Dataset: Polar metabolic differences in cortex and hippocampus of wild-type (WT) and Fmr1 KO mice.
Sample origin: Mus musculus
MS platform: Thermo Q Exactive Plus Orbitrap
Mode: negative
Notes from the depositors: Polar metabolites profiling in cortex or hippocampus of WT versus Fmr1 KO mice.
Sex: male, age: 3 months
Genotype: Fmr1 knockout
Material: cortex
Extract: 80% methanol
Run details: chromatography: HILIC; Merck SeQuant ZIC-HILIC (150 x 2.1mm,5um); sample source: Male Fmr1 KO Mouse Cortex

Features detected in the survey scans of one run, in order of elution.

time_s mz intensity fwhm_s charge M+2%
419 354.032 3.0e5 14 1 7
419 111.008 2.5e5 39 - -
419 179.055 1.9e5 19 1 -
419 225.055 1.6e5 26 1 -
419 145.061 8.6e4 32 - -
419 115.039 7.1e4 175 - -
419 216.098 5.4e4 24 - -
419 372.225 4.4e4 19 - -
419 406.902 3.8e4 30 - -
419 347.121 3.4e4 16 - -
420 354.083 1.3e5 16 - -
420 372.094 6.9e4 16 - -
420 429.152 5.5e4 37 - -
421 88.039 2.9e5 45 - -
421 105.018 2.7e5 4 - -
421 99.007 2.6e5 46 - -
421 149.044 2.1e5 17 - -
421 302.055 1.2e5 16 - -
421 399.097 9.7e4 13 1 -
421 300.040 9.3e4 29 1 -
421 403.556 8.5e4 30 2 -
421 384.127 7.2e4 10 - -
421 138.022 6.8e4 14 - -
421 119.049 5.8e4 17 - -
421 544.229 5.1e4 12 1 -
421 124.006 4.5e4 36 - -
421 421.079 4.1e4 14 1 -
421 144.066 3.6e4 26 - -
421 446.098 3.6e4 18 - -
421 333.012 8.8e4 13 - -
422 121.028 3.1e5 33 - -
422 122.975 1.2e5 68 - -
422 89.020 7.8e4 19 - -
422 140.985 5.2e4 30 - -
422 255.035 4.2e4 17 - -
422 265.074 3.8e4 11 - -
422 155.946 3.3e4 13 - -
423 351.074 8.8e4 16 - -
423 363.154 4.5e4 16 - -
424 341.172 2.7e5 15 - -
424 166.017 2.5e5 26 - -
424 401.157 1.4e5 17 1 -
424 141.066 7.3e4 17 - -
424 392.168 6.1e4 26 - -
424 349.090 4.8e4 20 - -
424 272.089 4.8e4 34 - -
424 326.062 3.8e4 16 - -
424 311.116 6.4e4 13 - -
425 175.072 1.8e5 23 - -
425 283.069 1.6e5 16 - -
425 808.120 6.2e4 39 - -
425 304.080 6.0e4 16 - -
425 226.039 4.5e4 17 - -
425 277.086 3.9e4 14 - -
427 348.087 3.0e5 21 - -
427 245.114 1.7e5 32 - -
427 189.040 1.7e5 16 - -
427 159.077 1.4e5 17 - -
427 342.176 4.3e4 14 - -
428 136.032 2.3e5 7 - -
428 422.178 3.9e4 25 - -
429 378.105 1.2e5 20 - -
429 158.118 5.3e4 17 - -
430 294.088 4.1e4 13 - -
431 121.040 2.2e5 10 - -
431 73.028 1.7e5 32 - -
431 205.082 1.3e5 22 - -
431 244.130 7.5e4 17 1 -
431 132.029 7.0e4 20 - -
431 132.066 5.1e4 22 - -
431 246.109 4.2e4 23 - -
431 214.071 3.4e4 10 - -
431 295.084 1.7e5 13 - -
432 222.098 3.3e5 17 - -
432 75.007 2.5e5 9 - -
432 225.038 7.3e4 10 - -
432 167.012 6.3e4 17 - -
432 347.110 6.0e4 11 1 -
432 141.016 5.6e4 20 - -
432 171.077 4.8e4 23 - -
433 240.051 1.7e5 19 - -
433 262.130 7.4e4 12 - -
434 144.102 9.0e4 19 - -
434 164.038 8.1e4 17 - -
434 160.097 7.3e4 19 - -
434 113.023 4.1e4 56 - -
434 385.110 3.7e4 19 - -
434 206.103 3.6e4 14 - -
435 182.996 2.0e5 37 - -
435 78.958 1.1e5 7 - -
435 356.120 1.1e5 10 - -
435 193.071 7.8e4 17 - -
435 135.023 7.5e4 10 - -
435 195.074 4.3e4 16 - -
435 241.094 3.7e4 23 - -
437 107.035 2.7e5 7 - -
437 132.056 1.7e5 7 - -
437 145.051 1.0e5 7 - -
437 120.056 8.6e4 6 - -
437 131.034 7.9e4 23 - -
